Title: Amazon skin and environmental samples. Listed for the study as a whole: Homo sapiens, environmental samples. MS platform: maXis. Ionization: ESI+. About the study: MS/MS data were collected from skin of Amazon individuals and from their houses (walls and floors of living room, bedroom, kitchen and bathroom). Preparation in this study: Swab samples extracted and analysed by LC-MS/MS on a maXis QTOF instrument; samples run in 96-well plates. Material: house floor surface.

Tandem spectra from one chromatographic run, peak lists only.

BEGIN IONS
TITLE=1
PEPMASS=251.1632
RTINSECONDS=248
107.0910 146
109.0274 106
139.0529 143
139.1022 108
145.1032 129
151.1195 112
159.1158 133
177.1299 113
179.0294 125
193.1202 112
205.1555 117
207.1448 146
216.1812 134
223.8239 120
230.0963 127
233.1325 129
235.1697 143
251.1631 999
END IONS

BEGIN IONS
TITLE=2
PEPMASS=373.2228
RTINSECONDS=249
95.0887 428
97.1025 265
111.0789 343
125.0940 312
183.0991 319
187.1472 309
193.0946 437
208.0972 356
295.1956 350
337.2012 253
339.2175 300
340.1298 275
355.2104 553
356.2159 371
371.2074 315
371.2438 265
371.2742 287
373.2188 999
END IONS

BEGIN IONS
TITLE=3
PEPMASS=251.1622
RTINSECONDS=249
99.0437 104
101.0577 93
121.0317 110
122.0991 86
133.1003 125
151.0726 198
152.1177 105
165.0966 96
190.1041 104
190.9712 94
204.1243 89
209.0762 89
219.1581 88
232.0988 94
233.1570 92
234.1568 89
234.1780 92
251.1610 999
END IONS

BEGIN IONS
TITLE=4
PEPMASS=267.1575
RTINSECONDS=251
95.0506 65
99.0852 66
107.0882 80
139.1091 116
149.0925 84
157.1184 66
159.1165 114
167.1062 69
169.1106 83
178.0597 65
181.2038 84
194.1131 73
205.0997 75
221.1107 71
227.1512 67
245.0730 76
249.1474 88
267.1559 999
END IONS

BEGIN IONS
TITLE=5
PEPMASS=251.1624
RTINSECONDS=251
82.0790 110
119.0888 98
121.0317 103
141.0881 107
147.1167 107
149.0958 96
173.1284 160
189.1623 117
191.1058 121
193.0455 104
193.1643 160
203.1484 103
207.1490 101
224.1034 135
233.1175 139
235.1952 103
237.0097 103
251.1623 999
END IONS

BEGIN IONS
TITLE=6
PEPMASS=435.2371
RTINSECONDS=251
84.0795 41
129.0526 50
177.0928 64
187.1417 51
217.1441 48
275.1487 49
299.1667 45
381.2314 46
415.2435 42
416.2401 55
416.2460 61
417.2466 102
419.2455 59
419.2772 58
432.2753 40
433.2230 128
433.2557 174
435.2346 999
END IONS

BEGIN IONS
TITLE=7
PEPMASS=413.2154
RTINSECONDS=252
125.0948 95
149.0975 175
153.0920 118
163.1139 111
165.1355 98
167.0688 189
197.1335 166
211.1298 137
245.1424 129
271.1702 103
326.1574 103
379.2558 204
393.2646 134
395.2798 101
396.2467 171
411.1851 153
411.2231 95
413.2135 999
END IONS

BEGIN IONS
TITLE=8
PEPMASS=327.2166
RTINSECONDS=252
95.0875 570
99.0434 579
105.0694 456
123.0813 447
127.0739 579
135.0829 622
147.1184 714
151.1092 933
163.1118 486
171.1037 473
209.1524 508
210.1518 929
275.1986 780
291.1940 701
293.2142 999
308.1615 456
309.1682 740
327.2208 526
END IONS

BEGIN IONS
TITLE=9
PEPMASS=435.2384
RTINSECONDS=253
106.0710 70
155.1201 69
169.0848 65
177.1272 73
179.0719 67
181.0861 69
208.1049 90
217.1444 62
245.1414 62
249.1470 60
251.1222 77
263.1219 80
275.1446 101
278.1495 66
322.1692 80
433.2220 200
433.2661 200
435.2364 999
END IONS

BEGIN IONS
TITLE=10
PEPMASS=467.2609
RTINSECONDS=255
125.0974 181
133.0985 179
137.0559 170
161.0552 167
161.0956 168
183.1037 157
199.0928 175
231.1378 182
245.1431 175
251.1282 295
251.1705 162
263.1266 176
267.1546 206
291.1634 220
451.2697 190
465.2420 613
465.2779 661
467.2606 999
END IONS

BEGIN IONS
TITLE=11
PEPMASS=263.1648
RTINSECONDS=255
95.0856 441
107.0882 435
121.1040 642
135.0432 461
148.0604 487
151.0762 999
152.0776 461
160.0903 428
167.0412 448
173.1272 454
177.0983 487
213.1521 448
221.1528 545
237.7634 474
244.1622 604
245.2115 726
256.1073 454
263.1673 675
END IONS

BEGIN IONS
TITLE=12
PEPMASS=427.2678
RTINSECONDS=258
111.0796 619
117.0929 630
123.0817 903
125.0951 630
143.1087 599
151.0755 833
165.0920 999
167.1058 716
175.1348 705
183.1049 972
192.0932 759
226.0870 614
393.2250 636
393.2618 764
407.2046 844
409.2628 636
425.2433 689
425.3105 652
END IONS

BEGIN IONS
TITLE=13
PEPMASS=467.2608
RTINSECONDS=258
105.0681 240
119.0895 191
161.0968 185
165.0880 171
229.1342 175
251.1232 481
265.1454 189
365.0550 147
447.2597 173
449.2469 275
450.2904 166
451.2654 168
451.3142 154
464.3085 156
465.1566 152
465.2444 642
465.2847 588
467.2621 999
END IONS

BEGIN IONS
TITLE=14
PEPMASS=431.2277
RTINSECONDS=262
123.0807 314
127.1142 205
143.1116 142
151.0772 173
171.1027 579
187.0975 155
189.1152 129
227.1279 999
228.1302 276
243.1221 287
245.1393 375
267.1558 144
359.2534 129
377.2715 171
395.2664 151
413.2196 734
414.2221 357
429.2234 162
END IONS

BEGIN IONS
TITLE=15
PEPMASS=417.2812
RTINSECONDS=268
95.0883 57
111.0795 147
149.0894 59
151.1141 74
167.1078 58
191.0729 67
196.1014 70
213.1099 96
227.1292 96
245.1399 54
247.0921 66
381.2357 77
383.2108 53
397.2194 92
401.2137 106
415.2250 71
415.2667 200
417.2812 999
END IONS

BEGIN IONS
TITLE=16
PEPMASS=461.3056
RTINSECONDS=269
135.1148 54
143.1084 46
171.1062 86
173.1311 62
217.1478 49
223.1286 46
227.1273 63
243.1302 48
245.1412 82
249.1465 51
267.1552 65
271.1629 45
389.2121 46
442.2543 61
443.2661 131
445.2803 50
459.2853 120
461.3087 999
END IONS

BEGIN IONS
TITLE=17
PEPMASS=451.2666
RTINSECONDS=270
95.0836 90
117.0710 95
125.0954 85
171.1029 198
183.1048 104
209.1166 94
211.1338 104
227.1295 137
245.1375 294
246.1453 89
267.1196 104
379.2248 81
397.2299 88
415.2336 120
431.2453 93
433.2549 180
449.2499 681
451.2653 999
END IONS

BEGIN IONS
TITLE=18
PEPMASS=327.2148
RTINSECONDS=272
97.0629 265
99.0430 273
114.0938 293
125.0953 310
139.1124 305
141.0883 313
167.1087 364
173.1284 307
175.0196 273
193.1185 313
207.1422 339
219.1729 262
229.1944 367
275.1986 282
293.2090 384
309.1235 285
325.2321 279
327.2139 999
END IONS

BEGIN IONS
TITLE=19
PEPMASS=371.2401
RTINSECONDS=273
97.1006 139
107.0499 103
111.0481 86
131.0874 141
137.0977 158
155.1025 206
169.0838 135
185.1203 88
190.1124 87
196.0959 103
204.1329 91
229.1440 109
249.1872 88
250.0887 93
273.1898 92
273.2235 86
353.1893 108
371.2412 999
END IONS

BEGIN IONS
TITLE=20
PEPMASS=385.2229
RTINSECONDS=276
95.0836 583
125.0583 679
141.0917 705
147.1151 508
151.1102 588
171.0993 545
175.1511 572
179.1065 999
192.8081 572
194.1243 604
195.1366 556
202.1071 561
211.1310 604
227.1283 753
233.1539 524
300.1028 529
368.2405 577
369.2637 930
END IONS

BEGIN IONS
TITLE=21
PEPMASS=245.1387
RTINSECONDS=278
105.0313 157
109.0634 200
113.1021 160
119.0864 162
134.0653 192
169.0692 157
171.1012 265
172.1014 311
173.1127 165
189.1131 320
217.1174 162
224.0885 154
226.1556 190
227.1233 200
227.1596 249
229.0769 173
231.2363 187
245.1406 999
END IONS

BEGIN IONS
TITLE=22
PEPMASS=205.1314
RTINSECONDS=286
127.0760 149
133.0566 175
136.0591 133
138.1307 138
144.1016 152
175.0431 147
177.1589 135
178.1205 301
180.9977 149
185.1048 173
187.0927 131
187.1498 147
189.0338 142
189.0611 135
193.0979 320
194.1115 149
202.1001 147
205.1295 999
END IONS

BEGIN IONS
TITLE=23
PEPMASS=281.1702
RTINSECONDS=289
81.0717 237
83.0527 248
109.1046 201
121.1003 232
149.0234 332
153.1271 204
181.0860 243
183.1067 324
190.1287 209
193.0637 201
197.0591 296
211.0759 299
212.0782 293
218.1526 193
222.8018 193
263.1611 237
265.1782 304
281.1699 999
END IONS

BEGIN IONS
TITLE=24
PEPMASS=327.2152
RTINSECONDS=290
109.1035 408
125.0951 312
143.1068 369
155.1119 300
159.1158 245
166.1327 258
167.1055 297
175.0774 279
193.1282 263
223.1136 284
273.1822 271
275.2001 302
291.1912 250
293.2115 429
309.2038 356
310.1697 263
311.2188 392
327.2133 999
END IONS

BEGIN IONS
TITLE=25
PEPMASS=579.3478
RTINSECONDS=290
149.0943 82
159.1149 79
161.0941 88
209.1597 81
333.1743 81
347.1815 103
366.1991 89
381.1913 118
381.2288 102
387.2369 81
393.2259 101
437.2530 83
463.2693 282
505.2705 123
545.3715 92
576.3303 85
577.3307 509
579.3500 999
END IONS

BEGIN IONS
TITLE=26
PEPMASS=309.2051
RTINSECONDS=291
93.0676 186
95.0831 208
99.0427 176
105.0743 138
123.0828 405
125.0973 191
133.1031 274
149.0968 186
151.0957 372
177.1274 248
193.1227 307
194.1236 177
273.1854 143
275.1975 374
291.1606 169
291.1956 567
293.2137 642
309.2023 999
END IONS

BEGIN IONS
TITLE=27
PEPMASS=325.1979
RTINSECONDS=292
107.0821 462
109.0316 397
123.1140 532
125.0695 442
141.0906 427
183.0982 578
199.0526 391
208.1386 407
209.1149 627
241.0928 653
249.0869 402
251.0764 437
265.1753 442
291.1975 642
307.1875 412
309.2044 622
323.1854 402
325.2000 999
END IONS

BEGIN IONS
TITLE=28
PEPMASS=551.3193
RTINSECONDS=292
99.0418 161
107.0858 147
143.1058 169
251.1289 148
255.1252 150
267.1569 197
277.1462 150
290.2112 317
309.2027 164
331.1818 159
335.1846 518
336.1901 148
537.3400 148
548.3390 240
549.2620 238
549.3064 999
549.3669 729
551.3163 769
END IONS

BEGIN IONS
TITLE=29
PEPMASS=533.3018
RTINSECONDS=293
157.0858 171
171.1000 213
213.1160 278
227.1288 361
245.1382 212
315.2498 151
335.1805 236
356.2137 152
477.2853 169
499.3045 206
513.2667 169
513.3087 158
515.2853 245
517.3256 200
518.3203 155
531.2890 300
531.3290 262
533.3077 999
END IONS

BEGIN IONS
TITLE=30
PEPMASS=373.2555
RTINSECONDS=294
86.0635 50
107.0869 52
109.1000 73
127.0738 69
149.0944 64
153.0902 53
168.1071 53
178.0969 50
234.0929 54
301.2576 51
311.8877 54
353.2674 114
355.1897 69
355.2142 51
355.2556 124
357.2864 73
371.2401 420
373.2565 999
END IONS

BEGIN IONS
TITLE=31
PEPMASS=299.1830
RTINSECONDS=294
93.0724 212
95.0874 284
109.1042 168
143.1084 161
157.1109 177
166.1327 168
172.0754 526
181.1247 181
200.0853 168
234.1476 161
235.1769 177
239.2338 205
255.1726 161
265.2157 155
273.1051 148
274.8129 146
281.2148 216
299.1821 999
END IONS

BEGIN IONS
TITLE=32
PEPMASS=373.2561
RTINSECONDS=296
107.0889 101
125.1004 92
127.1155 183
135.0476 101
135.1139 116
155.1101 107
167.1045 111
181.0814 130
183.1000 130
195.1102 92
239.1690 134
316.1394 92
337.2444 107
353.2385 107
353.2694 117
355.2306 91
371.2367 359
373.2574 999
END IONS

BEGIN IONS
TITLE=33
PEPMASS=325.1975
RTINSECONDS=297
86.0726 465
97.0652 436
99.0833 603
113.0979 569
113.1339 477
123.0433 712
123.1205 735
125.0970 459
165.0880 609
186.0690 482
207.1060 586
263.2025 706
291.2006 999
306.2169 965
307.1171 442
307.1918 787
323.1822 798
325.1953 505
END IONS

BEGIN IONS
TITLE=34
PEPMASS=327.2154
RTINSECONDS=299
95.0860 152
121.1006 140
125.0947 131
137.1302 146
139.0749 140
151.1116 178
153.0066 133
167.1034 161
171.1035 140
177.0928 131
177.1272 221
185.0298 133
189.1109 136
247.1670 188
307.1938 131
307.2293 143
325.2046 273
327.2135 999
END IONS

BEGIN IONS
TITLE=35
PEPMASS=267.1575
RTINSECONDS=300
95.0846 84
109.1032 78
121.1004 134
133.1002 107
135.1146 112
151.1127 84
155.1088 81
167.1068 113
175.0996 80
205.1954 78
209.1135 81
216.1400 81
221.1561 127
237.0983 93
249.1476 157
251.2002 138
251.2530 98
267.1572 999
END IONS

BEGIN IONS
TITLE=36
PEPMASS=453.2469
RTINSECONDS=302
127.0807 86
127.1137 130
167.0720 129
179.1172 85
209.1151 210
225.1315 85
227.1263 87
245.0807 94
267.1542 89
279.1648 92
324.1967 92
347.1803 93
415.2831 96
435.2719 89
435.3399 97
436.3309 87
451.2681 462
453.2467 999
END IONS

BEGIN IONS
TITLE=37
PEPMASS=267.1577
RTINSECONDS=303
99.0418 130
113.0938 122
123.1173 142
135.1182 80
151.1606 76
158.0644 97
183.0955 77
186.1114 94
209.1211 118
210.1253 94
213.1723 84
224.1334 74
235.1100 93
248.1385 151
249.1483 162
250.1444 84
251.2001 184
267.1566 999
END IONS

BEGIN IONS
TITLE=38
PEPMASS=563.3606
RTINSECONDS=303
125.0961 128
171.1030 122
211.1414 88
227.1278 156
231.1216 103
267.1521 87
319.1936 98
349.1917 111
371.1515 129
373.1800 157
397.2252 93
403.2477 83
415.2348 95
543.2818 91
545.3723 80
547.3155 93
561.3376 293
563.3566 999
END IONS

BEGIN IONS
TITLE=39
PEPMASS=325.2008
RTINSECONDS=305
95.0836 525
123.0819 517
125.0926 409
149.1290 456
155.1065 388
166.0892 349
191.1048 525
217.1489 327
227.1853 500
263.1651 336
273.1844 538
289.1806 667
291.1927 370
307.1852 861
307.2507 375
309.2016 723
323.1791 388
325.2038 999
END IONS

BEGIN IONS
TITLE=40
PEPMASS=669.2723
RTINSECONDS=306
131.0837 111
169.1036 110
239.1232 242
243.1476 130
265.1566 120
267.1910 100
309.1378 123
347.2251 105
349.2001 145
429.1953 117
549.2290 211
550.2337 116
609.2548 178
651.3772 119
667.3257 311
667.3621 201
667.4092 128
669.2733 999
END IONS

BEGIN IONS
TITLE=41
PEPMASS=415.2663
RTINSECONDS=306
99.0773 154
102.0598 121
115.0770 107
119.0865 173
136.0731 101
139.1139 102
147.1160 129
207.1375 133
225.1634 146
229.1417 161
304.1388 114
307.1730 111
379.2354 144
395.1250 102
397.2237 114
397.2674 107
413.2281 181
415.2645 999
END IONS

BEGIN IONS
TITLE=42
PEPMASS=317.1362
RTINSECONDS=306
83.0871 35
91.0557 65
111.0807 35
113.1022 45
130.0900 37
183.1723 52
191.1431 53
197.1328 44
226.2152 113
227.2242 56
245.0806 39
268.1114 37
273.2209 88
277.1742 37
295.2084 39
299.0783 37
315.3095 38
317.1361 999
END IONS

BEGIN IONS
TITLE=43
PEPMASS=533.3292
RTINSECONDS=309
111.0786 364
125.0951 350
153.0927 270
171.1014 529
184.0768 325
227.1287 344
245.1379 313
335.1786 274
345.2252 575
355.2132 282
369.2246 298
373.2223 651
374.2274 367
387.2390 305
477.2821 334
497.3173 313
515.3225 682
531.2897 999
END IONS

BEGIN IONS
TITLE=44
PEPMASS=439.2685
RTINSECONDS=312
111.0816 239
121.1031 260
149.1345 307
155.1075 209
196.1363 190
237.1046 242
261.2228 209
267.1195 270
285.1368 218
289.1871 188
403.2447 330
405.2684 228
419.2799 209
421.3165 267
437.2121 237
437.2567 367
437.3314 260
439.2686 999
END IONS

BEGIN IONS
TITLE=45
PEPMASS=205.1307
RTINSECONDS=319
93.0341 150
107.0848 130
147.0821 126
149.0264 120
156.0437 130
161.1332 116
162.0860 103
173.1048 133
176.0836 130
177.1642 118
178.1169 107
181.0807 137
181.0994 126
187.1009 163
188.1111 126
189.0994 107
197.1356 139
205.1307 999
END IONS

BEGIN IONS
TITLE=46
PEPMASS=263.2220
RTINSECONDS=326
89.0600 777
91.0525 472
107.0874 444
117.0969 409
133.0884 839
135.0847 520
135.1171 472
139.1116 451
145.0544 555
151.0360 430
151.0963 999
163.1128 430
181.0487 423
194.1050 465
208.1288 409
219.0934 458
220.0833 430
232.1170 437
END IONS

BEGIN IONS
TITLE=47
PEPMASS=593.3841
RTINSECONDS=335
107.0844 111
137.0576 55
159.1183 70
227.1268 79
245.1477 59
247.0603 68
249.1483 80
277.2127 70
283.1560 53
337.2704 111
340.2183 64
364.2122 67
401.2819 56
575.3538 72
577.3227 59
591.3091 65
591.3657 64
593.3840 999
END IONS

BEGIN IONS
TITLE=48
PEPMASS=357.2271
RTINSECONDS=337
133.1010 159
157.0827 165
161.0045 148
169.1209 176
201.1050 141
261.2227 150
295.1845 190
314.1906 273
315.1764 210
323.2490 161
324.2251 143
332.2004 439
333.1920 221
334.2007 150
338.2335 196
339.2386 192
355.2861 243
357.2258 999
END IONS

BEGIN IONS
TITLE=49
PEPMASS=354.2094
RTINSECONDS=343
91.0533 285
159.0103 78
167.1053 60
171.0101 57
185.0243 97
199.0397 92
221.1446 55
279.2249 70
293.2090 57
295.1735 55
313.1837 836
314.1857 112
315.1856 150
331.1939 999
332.1950 270
333.1923 105
337.2346 76
354.2043 53
END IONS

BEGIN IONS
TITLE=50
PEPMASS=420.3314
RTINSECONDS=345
99.0820 58
116.0713 66
120.0666 133
125.0969 54
132.0617 100
133.0856 76
141.0896 54
144.0667 69
146.0809 77
147.1240 54
162.0758 147
177.1246 81
271.2029 102
324.3589 54
386.2251 68
402.3202 68
405.2635 67
420.3322 999
END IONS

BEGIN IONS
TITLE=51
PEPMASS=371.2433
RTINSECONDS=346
88.0463 241
105.0660 245
111.0844 256
141.0881 245
153.0607 267
161.1055 263
179.1074 285
181.1342 274
182.0933 267
183.0846 304
227.1238 359
252.2052 249
260.1443 249
293.2105 410
331.2032 271
339.7050 263
369.3040 380
371.2384 999
END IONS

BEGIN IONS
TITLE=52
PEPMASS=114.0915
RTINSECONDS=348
96.0817 137
114.0922 999
END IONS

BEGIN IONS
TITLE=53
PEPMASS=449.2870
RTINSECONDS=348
95.0855 54
97.0660 41
99.0803 57
123.0808 51
147.1198 42
149.1376 41
189.1107 60
201.1498 70
227.1315 69
347.2307 53
369.1395 57
371.2409 103
421.1398 43
428.1734 41
430.2932 40
433.2718 59
447.2480 101
449.2867 999
END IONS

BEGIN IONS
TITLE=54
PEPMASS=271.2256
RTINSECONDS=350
95.0848 500
97.1021 999
107.0857 376
111.1178 661
133.0987 521
149.1313 397
157.1248 381
161.1317 408
165.1288 478
175.1532 521
179.1499 435
198.0437 451
207.2089 478
211.1682 467
217.1947 494
235.2057 983
253.1770 548
254.2313 462
END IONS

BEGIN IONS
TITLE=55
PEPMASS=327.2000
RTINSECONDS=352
85.1016 209
91.0532 342
95.0506 128
97.1005 174
98.0707 120
123.1338 120
125.0947 147
139.0763 174
151.1126 214
167.0210 148
171.0122 239
185.0283 121
193.1211 204
199.0448 221
285.2789 131
291.1959 313
309.2385 158
327.2021 999
END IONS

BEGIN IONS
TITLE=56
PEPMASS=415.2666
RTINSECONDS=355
81.0706 34
88.0776 30
109.0659 58
119.0866 58
121.1039 31
123.1131 33
171.1149 37
189.1248 53
199.0550 30
201.1388 32
207.1064 37
280.2575 40
395.2781 35
399.3244 47
400.2907 50
410.0022 34
413.3446 44
415.2668 999
END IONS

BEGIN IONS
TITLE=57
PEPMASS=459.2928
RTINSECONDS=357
111.0795 61
121.0645 59
159.1195 71
173.1294 60
183.0980 65
187.1463 68
193.1239 64
241.1224 59
279.1935 64
287.1440 66
425.3026 58
439.2713 59
441.3622 59
443.3505 129
444.3547 61
457.2727 64
457.3433 127
459.2905 999
END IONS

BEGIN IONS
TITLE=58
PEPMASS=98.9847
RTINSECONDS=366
90.5241 123
98.9847 999
END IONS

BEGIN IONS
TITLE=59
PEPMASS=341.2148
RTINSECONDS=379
85.0998 119
91.0548 237
105.0706 85
136.1195 106
155.1438 90
165.0891 91
172.0786 91
185.0260 109
186.2209 106
265.2496 116
283.2208 101
291.6840 86
301.3027 102
307.2611 119
321.2112 90
325.2714 134
339.2492 152
341.2169 999
END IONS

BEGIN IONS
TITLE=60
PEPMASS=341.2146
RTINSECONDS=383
91.0535 209
95.0841 250
105.0317 198
105.0722 180
111.1153 196
153.1297 199
155.1438 272
163.0754 386
171.0134 189
262.2522 178
263.2362 248
277.2122 292
307.2615 350
321.2451 181
323.2554 274
325.2679 209
339.2556 214
341.2144 999
END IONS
